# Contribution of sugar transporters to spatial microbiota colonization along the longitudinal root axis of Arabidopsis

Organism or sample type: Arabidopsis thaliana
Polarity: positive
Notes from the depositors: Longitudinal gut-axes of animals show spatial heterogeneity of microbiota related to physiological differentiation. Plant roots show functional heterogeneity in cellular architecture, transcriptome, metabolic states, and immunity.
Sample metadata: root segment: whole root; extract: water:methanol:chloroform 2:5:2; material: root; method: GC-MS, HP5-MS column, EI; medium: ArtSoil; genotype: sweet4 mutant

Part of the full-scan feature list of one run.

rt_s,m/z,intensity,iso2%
782,231.0,1.6e3,-
782,183.0,1.5e3,-
782,159.0,1.4e3,-
782,170.0,1.3e3,-
782,332.1,1.3e3,-
782,244.1,2.4e3,-
782,245.1,2.0e3,-
782,273.1,1.5e3,-
783,260.1,6.7e3,16
783,174.0,1.3e3,-
783,242.2,9.4e3,-
784,157.0,2.8e3,-
784,221.1,1.2e4,13
784,295.1,4.2e3,19
784,281.0,3.0e3,-
784,340.9,1.7e3,-
784,208.0,1.6e3,-
784,319.1,1.3e3,-
785,369.1,2.2e3,22
785,269.0,1.3e3,-
787,159.0,1.3e3,-
788,66.9,2.1e3,-
788,197.0,2.2e3,-
791,416.1,2.3e3,-
792,160.0,1.4e3,-
792,430.2,1.3e3,30
793,299.0,2.4e3,-
795,202.0,1.8e3,-
795,163.0,2.8e3,-
795,304.1,2.5e3,-
795,345.2,2.0e3,-
795,81.0,1.9e3,-
795,395.2,1.9e3,-
795,271.1,1.5e3,-
795,331.1,1.3e3,-
795,260.0,1.3e3,-
795,190.1,1.1e4,-
795,216.1,6.1e3,-
795,291.1,5.0e3,21
795,115.0,4.9e3,-
795,113.0,4.8e3,-
795,119.0,4.4e3,-
795,305.1,4.4e3,-
795,230.1,3.3e3,-
795,161.0,3.1e3,-
795,158.0,3.1e3,-
795,344.2,2.7e3,-
795,211.0,2.7e3,-
795,139.0,2.5e3,-
795,222.0,1.9e3,-
795,329.1,1.9e3,-
795,84.0,1.6e3,-
795,215.0,1.6e3,-
795,200.0,1.6e3,-
795,141.0,1.4e3,-
795,229.1,1.1e4,-
795,306.1,5.0e3,-
795,422.2,4.6e3,-
795,188.0,4.4e3,-
795,114.0,3.7e3,-
795,159.0,2.4e3,-
795,177.0,2.4e3,-
795,140.0,2.2e3,-
795,423.2,2.2e3,-
795,231.0,2.1e3,-
795,170.0,2.0e3,-
795,301.1,1.6e3,-
795,173.0,1.6e3,-
795,83.0,1.5e3,-
795,151.0,1.5e3,-
796,89.0,9.5e3,-
796,100.0,8.7e3,-
796,118.0,7.4e3,-
796,143.0,5.5e3,-
796,87.0,4.2e3,-
796,145.0,3.5e3,-
796,201.0,1.9e3,-
796,76.0,1.1e4,-
796,116.0,1.0e4,-
796,154.0,9.8e3,-
796,185.1,4.9e3,-
796,160.0,4.5e3,-
796,175.0,4.5e3,-
796,153.0,4.3e3,-
796,88.0,3.7e3,-
796,90.0,3.5e3,-
796,99.0,2.8e3,-
796,91.0,5.1e3,-
796,63.0,4.7e3,-
796,142.0,3.5e3,-
796,62.0,2.3e3,-
796,65.0,1.5e3,-
796,176.0,1.4e3,-
796,93.0,5.1e3,-
796,144.0,2.7e3,-
796,64.0,2.6e3,-
797,214.0,1.7e3,-
798,257.1,4.2e3,-
799,67.0,2.0e3,-
801,302.0,1.7e3,-
801,392.1,2.7e3,19
802,271.2,1.7e3,-
803,66.8,2.1e3,-
803,295.0,3.0e3,16
803,305.1,2.1e3,-
805,205.1,8.9e3,-
805,319.1,1.8e3,-
805,333.1,1.8e3,-
805,189.0,2.5e3,-
805,394.2,2.4e3,-
805,217.1,8.9e3,-
805,206.1,2.4e3,-
805,161.1,3.7e3,-
806,116.0,8.9e3,-
806,88.0,2.4e3,-
807,297.0,1.8e3,-
809,259.1,9.0e3,13
809,349.1,7.3e3,18
809,187.0,1.8e3,-
810,66.9,2.4e3,-
810,186.1,5.2e3,-
810,243.1,1.2e4,-
811,307.2,1.0e4,14
811,393.1,4.4e3,-
811,277.1,2.5e3,-
811,222.0,1.6e3,-
811,394.2,1.0e4,23
811,319.1,9.6e3,18
811,334.1,8.2e3,-
811,335.1,4.1e3,11
811,322.1,2.9e3,21
811,306.1,2.7e3,-
811,511.2,2.3e3,-
811,190.0,2.2e3,-
811,421.2,1.6e3,-
811,379.1,1.4e3,28
811,117.0,1.2e4,-
811,189.0,8.4e3,-
811,305.1,4.2e3,-
811,266.0,3.6e3,-
811,512.3,1.3e3,-
811,265.0,1.3e3,-
812,341.1,3.3e3,-
812,241.0,3.0e3,-
812,373.1,2.2e3,23
812,315.1,9.4e3,-
812,445.2,6.8e3,23
812,370.1,6.7e3,16
812,211.0,6.7e3,-
812,256.0,3.9e3,-
812,328.1,2.8e3,-
812,225.0,2.4e3,-
812,314.1,2.2e3,-
812,285.0,2.1e3,-
812,389.1,1.8e3,-
812,101.0,1.1e4,-
812,387.1,3.9e3,-
812,329.1,1.9e3,-
813,392.2,5.3e3,-
813,89.0,4.6e3,-
813,83.0,8.1e3,-
813,302.1,7.7e3,-
813,154.1,6.5e3,-
813,172.0,6.0e3,-
813,61.0,4.5e3,-
813,118.0,3.4e3,-
813,276.1,2.9e3,-
813,183.0,2.6e3,-
813,160.0,2.2e3,-
813,304.1,1.6e3,-
813,161.0,1.5e3,-
813,188.1,1.1e4,-
813,216.1,9.1e3,-
813,228.1,8.4e3,-
813,344.2,7.7e3,-
813,244.1,7.6e3,-
813,140.0,7.4e3,-
813,84.0,7.3e3,-
813,173.1,6.0e3,-
813,112.0,5.5e3,-
813,144.0,5.2e3,-
813,102.0,5.0e3,-
813,86.0,4.6e3,-
813,70.0,3.4e3,-
813,303.1,3.3e3,-
813,202.1,2.9e3,-
813,213.0,2.8e3,-
813,90.0,2.7e3,-
813,153.0,2.4e3,-
813,200.0,2.4e3,-
813,212.0,1.9e3,-
813,162.0,1.8e3,-
813,240.0,1.5e3,-
813,168.0,1.4e3,-
813,111.0,1.4e3,-
814,146.1,8.1e3,-
814,258.1,6.5e3,-
814,272.1,6.3e3,-
814,135.0,4.0e3,-
814,98.0,3.4e3,-
